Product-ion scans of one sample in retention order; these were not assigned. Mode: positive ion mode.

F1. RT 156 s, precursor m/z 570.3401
mz|Relative intensity
86.099|456
98.986|65
104.109|331
125.003|251
184.075|999
185.075|51
570.342|121

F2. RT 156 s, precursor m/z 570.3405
mz|Relative intensity
86.099|530
104.109|300
125.002|347
184.076|999
185.077|88
534.321|61
570.344|115

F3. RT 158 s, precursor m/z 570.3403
mz|Relative intensity
86.099|722
87.103|50
91.057|69
98.987|104
104.110|419
105.113|82
125.002|621
126.010|43
157.104|45
184.075|999
185.079|86
412.209|90
552.340|68
567.324|43
568.334|66
570.345|150

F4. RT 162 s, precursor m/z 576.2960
mz|Relative intensity
79.058|397
81.074|283
83.053|201
91.056|594
93.076|291
98.985|736
105.072|303
107.087|263
110.076|177
113.063|275
115.058|346
116.066|181
117.071|205
120.088|193
125.002|834
129.071|393
131.051|212
131.089|653
135.082|201
137.050|519
146.101|193
159.086|224
171.119|338
184.078|999
225.132|205
244.116|212
250.137|185
275.166|189
283.088|236
460.214|181
539.256|181
540.125|193
540.269|205
558.278|291
574.296|189
576.301|291

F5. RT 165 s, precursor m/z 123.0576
mz|Relative intensity
78.035|64
80.052|528
94.056|50
96.047|177
123.057|999

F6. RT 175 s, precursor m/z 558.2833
mz|Relative intensity
79.057|473
81.073|214
86.099|334
91.057|244
93.073|160
98.986|414
104.111|144
105.043|123
105.072|190
107.050|108
107.089|65
109.064|107
117.073|149
119.088|212
125.000|197
128.063|80
129.071|238
130.079|105
131.082|63
133.106|65
141.074|111
142.078|79
145.105|113
168.098|63
171.114|70
173.097|71
184.075|999
191.134|68
225.130|76
279.165|72
399.248|167
525.296|72
540.273|105
555.350|85
556.372|75
558.288|125

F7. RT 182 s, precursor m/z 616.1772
mz|Relative intensity
86.099|123
104.109|73
125.002|62
184.076|251
483.126|126
484.134|55
496.154|51
497.142|330
498.151|999
499.154|295
500.154|72
555.173|56
556.165|41
557.165|796
558.169|306
559.169|58
614.190|45
616.178|790

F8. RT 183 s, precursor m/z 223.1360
mz|Relative intensity
79.057|999
80.061|240
91.060|596
93.070|413
95.053|500
96.054|298
108.056|250
110.073|192
112.115|298
118.970|346
119.085|317
121.033|327
130.077|298
130.999|279
131.088|327
133.067|394
137.970|173
146.104|298
155.019|327
169.035|230
179.123|442
190.046|394
191.006|817
191.112|230
198.983|327
203.092|327
207.029|230
209.010|279
215.063|346

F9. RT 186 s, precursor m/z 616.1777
mz|Relative intensity
184.075|58
483.126|128
484.131|59
496.154|67
497.144|402
498.151|999
499.153|299
500.158|42
555.170|57
557.165|683
558.169|237
559.165|47
614.181|46
616.178|655

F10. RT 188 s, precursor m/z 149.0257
mz|Relative intensity
81.037|76
91.057|120
103.055|39
105.050|76
111.043|64
121.037|906
135.089|60
149.026|999

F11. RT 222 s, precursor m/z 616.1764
mz|Relative intensity
184.076|41
317.211|207
319.224|109
483.124|155
484.130|67
496.155|76
497.144|378
498.150|999
499.154|272
500.154|48
557.164|532
558.170|274
614.186|51
616.177|617

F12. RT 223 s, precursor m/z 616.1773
mz|Relative intensity
184.076|44
317.211|300
318.212|57
319.227|263
320.230|68
483.126|153
484.135|72
496.150|61
497.143|344
498.150|999
499.156|278
500.164|44
555.169|73
556.167|50
557.165|717
558.166|245
559.164|48
616.176|637

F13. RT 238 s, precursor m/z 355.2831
mz|Relative intensity
81.072|77
91.057|100
95.051|131
110.072|108
131.091|77
141.073|74
148.095|71
156.094|100
158.953|88
165.131|94
172.088|68
189.008|77
206.032|106
209.017|91
215.168|83
217.052|34
247.053|80
336.300|80
336.356|88
353.196|63
355.282|999

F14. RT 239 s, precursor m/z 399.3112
mz|Relative intensity
74.941|18
82.075|34
83.054|41
91.056|36
95.052|23
97.067|49
100.856|22
102.960|43
105.071|23
107.087|116
114.064|19
115.954|28
121.103|30
122.107|27
123.085|28
125.002|20
135.971|24
155.001|26
157.063|30
173.037|39
174.989|36
176.110|24
184.076|31
188.030|25
202.157|22
209.141|38
225.189|32
227.069|29
242.207|32
272.981|24
291.194|33
309.943|23
328.267|26
330.307|32
340.323|18
399.311|999

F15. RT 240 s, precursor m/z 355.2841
mz|Relative intensity
79.055|192
81.074|492
91.059|374
95.089|113
109.101|172
118.966|162
120.083|236
126.097|143
129.075|217
131.085|123
136.992|123
149.069|157
166.011|133
168.966|103
170.077|98
172.085|182
212.085|138
213.172|162
229.949|128
242.249|118
243.026|202
275.898|236
277.222|118
289.037|113
295.250|148
296.102|133
300.869|172
321.244|187
322.247|98
327.041|128
329.899|123
330.046|123
338.334|148
343.858|98
353.141|162
355.281|999

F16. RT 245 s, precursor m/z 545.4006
mz|Relative intensity
79.057|62
84.047|33
86.098|30
89.064|42
91.054|59
93.073|32
95.012|32
96.095|30
98.986|45
101.060|29
115.089|38
123.061|36
125.002|53
126.013|30
133.100|35
155.011|31
159.078|31
169.016|34
184.076|63
201.119|30
206.105|40
228.100|37
270.052|33
293.142|36
294.175|30
305.769|47
325.209|39
327.201|32
331.205|55
332.211|29
347.170|32
373.188|33
378.269|43
447.108|30
447.293|68
545.406|999

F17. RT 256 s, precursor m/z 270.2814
mz|Relative intensity
81.068|36
91.056|125
94.075|35
95.085|60
105.060|50
107.049|45
131.093|41
137.010|27
137.045|56
139.035|41
154.004|53
187.095|62
226.256|32
270.283|999

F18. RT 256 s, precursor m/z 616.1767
mz|Relative intensity
482.121|51
483.130|124
484.132|65
496.157|74
497.146|370
498.149|999
499.156|347
555.174|46
557.163|791
558.167|326
614.183|66
616.178|697

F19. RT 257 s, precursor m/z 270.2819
mz|Relative intensity
85.104|133
88.077|95
99.046|70
114.111|179
136.043|109
136.090|130
137.046|529
138.043|116
166.979|88
167.004|126
171.003|84
187.995|116
201.103|95
270.283|999

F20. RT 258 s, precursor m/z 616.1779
mz|Relative intensity
184.075|44
468.103|55
469.110|55
483.128|130
484.132|70
495.143|45
497.145|388
498.151|999
499.153|370
500.155|60
555.167|73
557.167|887
558.170|262
612.417|45
614.179|49
616.179|660

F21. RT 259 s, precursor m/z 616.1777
mz|Relative intensity
86.100|45
184.073|66
483.129|132
484.139|45
496.153|55
497.146|315
498.150|999
499.155|329
555.167|78
557.165|541
558.169|338
559.169|69
612.912|55
613.433|45
614.180|47
616.181|775

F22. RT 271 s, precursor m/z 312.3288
mz|Relative intensity
87.072|52
88.079|94
92.052|97
93.075|31
95.050|38
108.043|71
119.970|29
120.052|51
120.091|38
124.054|57
133.001|38
155.067|49
156.018|48
156.032|49
156.083|189
166.079|49
171.085|57
208.940|31
225.095|34
266.075|35
270.285|108
310.308|45
312.330|999

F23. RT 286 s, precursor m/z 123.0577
mz|Relative intensity
78.037|27
80.052|594
96.049|117
123.058|999

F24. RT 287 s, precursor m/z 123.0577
mz|Relative intensity
77.043|42
78.040|25
79.042|25
79.876|22
80.052|524
81.055|22
83.063|25
96.045|102
97.047|22
105.050|22
106.030|24
123.058|999

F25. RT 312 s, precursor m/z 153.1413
mz|Relative intensity
109.056|164
109.077|126
109.930|115
110.035|59
111.091|73
112.100|112
125.087|98
153.142|999

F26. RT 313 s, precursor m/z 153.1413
mz|Relative intensity
95.061|61
96.084|81
98.083|69
107.076|92
111.067|78
133.974|87
153.141|999

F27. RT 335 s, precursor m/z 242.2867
mz|Relative intensity
84.083|100
93.054|100
95.049|124
107.075|120
110.963|48
129.050|395
130.051|100
139.016|100
143.025|89
144.082|113
154.086|134
161.001|96
167.067|165
170.074|120
183.112|103
223.165|179
242.287|999

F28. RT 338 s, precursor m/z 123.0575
mz|Relative intensity
78.036|52
80.052|818
96.048|179
105.048|35
123.057|999

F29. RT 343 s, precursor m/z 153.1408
mz|Relative intensity
95.064|111
96.080|89
110.072|496
123.036|45
125.106|99
137.095|99
153.142|999

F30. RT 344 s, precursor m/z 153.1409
mz|Relative intensity
83.062|133
91.055|84
95.062|93
96.077|130
110.085|115
111.093|87
120.045|93
125.111|84
135.059|143
153.142|999

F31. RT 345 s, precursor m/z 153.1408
mz|Relative intensity
79.056|81
84.060|90
94.033|66
95.062|154
96.072|103
97.082|101
98.080|41
102.057|58
109.082|88
111.053|49
112.911|84
135.056|28
137.094|51
153.140|999

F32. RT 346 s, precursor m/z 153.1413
mz|Relative intensity
98.084|52
99.093|64
110.073|118
112.060|98
125.109|64
134.047|37
136.092|110
153.143|999

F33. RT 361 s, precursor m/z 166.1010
mz|Relative intensity
83.045|41
83.059|68
107.062|65
111.070|60
120.084|109
123.070|166
124.088|999
148.082|119
151.058|87
166.102|271

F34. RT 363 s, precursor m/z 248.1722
mz|Relative intensity
83.065|230
85.027|41
107.061|84
110.063|41
117.057|42
124.089|999
125.092|54
135.082|62
148.092|168
149.086|45
165.119|200
206.127|51

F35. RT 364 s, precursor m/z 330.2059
mz|Relative intensity
81.036|181
83.063|678
107.065|201
116.059|196
124.089|999
125.088|161
148.093|437
149.087|156
150.069|141
165.115|728
166.119|135
169.977|151
174.067|161
189.117|80
194.982|55
201.963|156
207.134|377
210.917|166
230.144|115
240.166|55
248.092|130
249.901|146
259.114|161
311.216|246

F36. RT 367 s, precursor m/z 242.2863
mz|Relative intensity
77.008|131
93.069|135
120.048|135
120.081|63
129.046|267
131.029|140
143.975|195
160.995|148
169.048|123
174.103|85
175.988|119
181.025|68
186.070|178
200.085|123
213.207|165
215.026|241
216.117|152
242.288|999

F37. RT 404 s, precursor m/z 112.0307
mz|Relative intensity
88.007|115
88.955|90
90.953|211
93.020|122
97.013|999
98.011|330
106.024|43

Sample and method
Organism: Mus musculus
Instrument: maXis
Sample: health: acute Trypanosoma cruzi infection (Chagas disease); material: heart tissue
Study: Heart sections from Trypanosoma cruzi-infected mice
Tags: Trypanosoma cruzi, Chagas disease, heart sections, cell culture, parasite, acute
